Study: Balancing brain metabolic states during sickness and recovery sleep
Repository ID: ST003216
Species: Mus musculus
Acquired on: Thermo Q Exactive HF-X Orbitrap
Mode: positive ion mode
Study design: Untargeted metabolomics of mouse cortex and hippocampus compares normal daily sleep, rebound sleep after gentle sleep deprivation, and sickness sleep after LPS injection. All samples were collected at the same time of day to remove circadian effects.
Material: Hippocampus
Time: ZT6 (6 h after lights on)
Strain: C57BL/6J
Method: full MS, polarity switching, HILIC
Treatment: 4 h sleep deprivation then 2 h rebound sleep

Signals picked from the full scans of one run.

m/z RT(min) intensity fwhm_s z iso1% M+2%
88.075 10.79 8.4e6 29 - - -
217.997 10.81 3.5e7 3 - - -
114.091 10.81 1.3e7 24 1 6 -
149.023 10.81 1.2e7 133 - - -
199.987 10.81 1.1e7 3 - - -
98.984 10.81 8.9e6 3 - - -
176.974 10.83 8.6e6 16 - - -
176.966 10.83 7.5e6 4 - - -
98.984 10.85 9.4e6 7 - - -
176.971 10.87 1.1e9 8 1 1 1
352.934 10.87 6.1e8 12 1 2 2
193.997 10.87 4.3e8 19 1 0 1
528.898 10.87 8.8e7 11 1 4 4
158.960 10.87 3.1e7 16 1 1 1
704.861 10.87 2.1e7 10 1 6 5
369.961 10.87 9.7e6 12 - - -
280.993 10.87 9.2e6 20 - - -
880.824 10.87 7.0e6 13 1 8 5
217.997 10.88 5.0e7 14 1 3 -
199.987 10.88 1.6e7 14 - - -
176.952 10.90 7.1e6 9 - - -
307.082 10.96 6.7e6 9 - - -
88.075 11.00 8.5e6 13 - - -
114.091 11.01 8.9e6 9 - - -
118.086 11.09 7.0e6 20 - - -
149.023 11.14 8.9e6 22 - - -
114.091 11.16 9.5e6 58 - - -
104.107 11.18 3.3e7 4 1 8 -
176.971 11.26 3.5e8 21 - - -
88.075 11.26 8.4e6 12 - - -
118.086 11.26 6.5e6 10 - - -
104.107 11.29 1.7e8 3 1 4 -
104.107 11.31 1.9e8 4 1 5 -
104.107 11.35 1.8e8 7 1 6 -
118.086 11.39 6.4e6 9 - - -
210.060 11.40 8.7e6 4 - - -
118.086 11.68 6.6e6 17 - - -
464.080 11.72 6.4e6 9 1 12 3
88.075 11.89 7.5e6 19 - - -
88.075 12.13 7.7e6 6 - - -
114.091 12.21 9.7e6 21 - - -
88.075 12.21 8.7e6 8 - - -
176.971 12.23 1.7e8 12 - - -
189.159 12.25 2.7e7 11 1 10 1
118.086 12.43 6.8e6 32 - - -
114.091 12.45 9.3e6 9 - - -
217.997 12.49 9.6e6 16 - - -
88.075 12.54 7.5e6 11 - - -
118.086 12.69 7.1e6 16 - - -
149.023 12.75 7.9e6 8 - - -
217.997 12.79 8.4e6 13 - - -
161.128 12.88 8.7e6 11 1 6 -
217.997 12.88 7.7e6 13 - - -
88.075 12.88 7.2e6 12 - - -
246.181 12.90 1.2e7 11 1 10 -
118.086 12.90 7.7e6 17 - - -
114.091 13.03 8.4e6 4 - - -
88.076 13.09 7.2e6 16 - - -
114.091 13.10 8.5e6 4 - - -
114.091 13.18 8.5e6 4 - - -
114.091 13.25 8.3e6 7 - - -
217.998 13.25 7.6e6 42 - - -
118.086 13.25 7.1e6 16 - - -
147.113 13.52 1.4e7 11 1 6 -
118.086 13.59 6.7e6 13 - - -
118.086 13.69 7.3e6 6 - - -
257.932 13.70 9.0e6 7 - - -
118.086 13.82 6.7e6 10 - - -
337.899 13.84 9.9e6 10 - - -
217.998 13.84 6.5e6 11 - - -
88.076 13.89 7.1e6 6 - - -
175.119 13.97 3.7e7 12 1 6 -
185.127 13.97 2.7e7 12 1 1 -
118.086 14.02 7.6e6 15 - - -
114.091 14.15 8.5e6 18 - - -
217.998 14.21 6.8e6 34 - - -
114.091 14.23 8.5e6 10 - - -
176.971 14.25 1.1e8 18 - - -
118.086 14.28 7.3e6 44 - - -
88.076 14.34 6.9e6 6 - - -
114.091 14.57 8.3e6 13 - - -
212.095 14.58 5.1e7 11 - - -
176.971 14.73 1.0e8 9 - - -
88.076 14.75 6.8e6 12 - - -
212.095 14.87 5.4e7 66 - - -
114.091 14.92 8.7e6 30 - - -
118.086 14.92 7.3e6 18 - - -
176.971 15.09 1.0e8 56 - - -
118.086 15.15 6.5e6 5 - - -
118.086 15.39 6.6e6 27 - - -
114.091 15.41 8.9e6 19 - - -
88.076 15.41 7.9e6 39 - - -
114.091 15.60 8.4e6 8 - - -
88.076 15.63 9.1e6 11 - - -
118.086 15.63 6.8e6 28 - - -
114.091 15.65 9.4e6 10 - - -
374.917 15.73 8.1e6 9 1 2 2
198.953 15.75 2.2e7 29 1 1 1
88.076 15.75 6.9e6 8 - - -
128.953 15.84 3.0e7 7 - - -
128.953 15.90 1.3e8 4 - - -
149.023 15.90 7.1e6 9 - - -
114.091 15.95 8.4e6 22 - - -
88.076 15.99 7.6e6 8 - - -
128.953 16.01 2.5e8 11 1 1 1
168.946 16.01 5.0e7 10 1 1 1
234.918 16.01 4.5e7 11 1 2 1
274.910 16.01 3.1e7 12 1 2 1
340.882 16.01 1.8e7 12 1 4 2
380.874 16.01 1.0e7 12 1 4 3
242.917 16.01 8.9e6 24 - - -
446.846 16.01 8.9e6 11 1 4 2
274.936 16.01 6.6e6 11 1 4 -
220.935 16.03 1.2e7 20 - - -
144.927 16.07 2.3e7 4 - - -
184.920 16.12 7.8e6 7 - - -
250.891 16.12 6.8e6 8 - - -
144.927 16.14 4.1e7 7 1 1 7
94.930 16.16 8.8e6 3 - - -
78.956 16.18 1.3e7 7 - - -
160.901 16.20 3.6e7 9 1 1 14
94.930 16.21 3.7e7 3 - - -
96.928 16.21 7.9e6 4 - - -
176.875 16.29 7.8e7 11 1 1 22
96.928 16.29 1.0e7 8 - - -
138.919 16.29 6.6e6 10 - - -
94.930 16.31 6.1e7 4 - - -
252.883 16.31 7.2e6 23 - - -
314.787 16.31 6.9e6 11 1 2 33
250.051 16.33 8.2e6 23 1 7 5
114.091 16.50 1.0e7 17 - - -
88.076 16.50 8.9e6 17 - - -
118.086 16.50 6.9e6 38 - - -
88.076 16.53 7.7e6 7 - - -
214.927 16.55 1.1e7 41 - - -
114.091 16.61 8.9e6 11 - - -
198.953 16.72 1.2e7 116 - - -
88.076 16.72 8.0e6 20 - - -
114.091 16.83 9.6e6 17 - - -
193.998 16.99 3.1e7 44 - - -
193.998 17.21 3.1e7 9 - - -
118.086 17.23 7.0e6 18 - - -
114.091 17.30 9.9e6 20 - - -
88.076 17.32 9.2e6 18 - - -
118.086 17.38 6.4e6 10 - - -
176.971 17.44 7.8e7 60 - - -
114.091 17.47 9.3e6 10 - - -
114.091 17.51 9.6e6 8 - - -
176.971 17.61 8.0e7 96 - - -
88.076 17.74 9.0e6 12 - - -
114.091 17.77 9.5e6 15 - - -
212.095 17.85 5.9e7 168 1 7 -
118.086 17.85 7.1e6 42 - - -
88.076 17.87 8.8e6 14 - - -
114.091 17.98 9.5e6 14 - - -
88.076 18.13 8.6e6 8 - - -
114.091 18.21 9.6e6 11 - - -
88.076 18.21 9.1e6 16 - - -
528.899 18.21 7.1e6 135 - - -
114.091 18.30 9.8e6 11 - - -
118.086 18.30 6.3e6 18 - - -
88.076 18.45 8.9e6 9 - - -
88.076 18.60 1.1e7 8 - - -
114.091 18.62 1.1e7 19 - - -
118.086 18.62 6.6e6 46 - - -
193.998 18.75 3.2e7 91 - - -
88.076 18.75 1.0e7 6 - - -
114.091 18.75 1.0e7 14 - - -
88.076 18.79 9.6e6 12 - - -
352.935 18.84 4.1e7 143 - - -
88.076 18.96 8.4e6 10 - - -
88.076 19.03 8.7e6 17 - - -
88.076 19.13 8.5e6 13 - - -
149.023 19.30 1.2e7 250 - - -
516.425 19.32 8.4e6 9 1 30 5
338.341 19.32 7.8e6 9 1 20 2
114.091 19.34 9.5e6 20 - - -
88.076 19.39 8.4e6 18 - - -
88.076 19.47 8.1e6 5 - - -
114.091 19.55 9.5e6 14 - - -
88.076 19.55 8.2e6 8 - - -
114.091 19.58 8.4e6 5 - - -
114.091 19.66 9.2e6 11 - - -
88.076 19.76 7.9e6 6 - - -
88.076 19.87 7.6e6 5 - - -
114.091 19.91 9.0e6 14 - - -
88.076 19.93 8.0e6 7 - - -
88.076 20.02 8.5e6 13 - - -
114.091 20.06 8.7e6 5 - - -
114.091 20.16 9.0e6 30 - - -
88.076 20.33 7.5e6 18 - - -
128.107 20.33 6.4e6 19 - - -
114.091 20.56 8.5e6 7 - - -
88.076 20.62 7.4e6 6 - - -
114.066 20.62 7.0e6 29 - - -
114.091 20.65 8.3e6 6 - - -
128.107 20.65 7.3e6 6 - - -
149.023 20.71 6.8e6 11 - - -
114.091 20.79 8.5e6 7 - - -
88.076 20.81 7.6e6 5 - - -
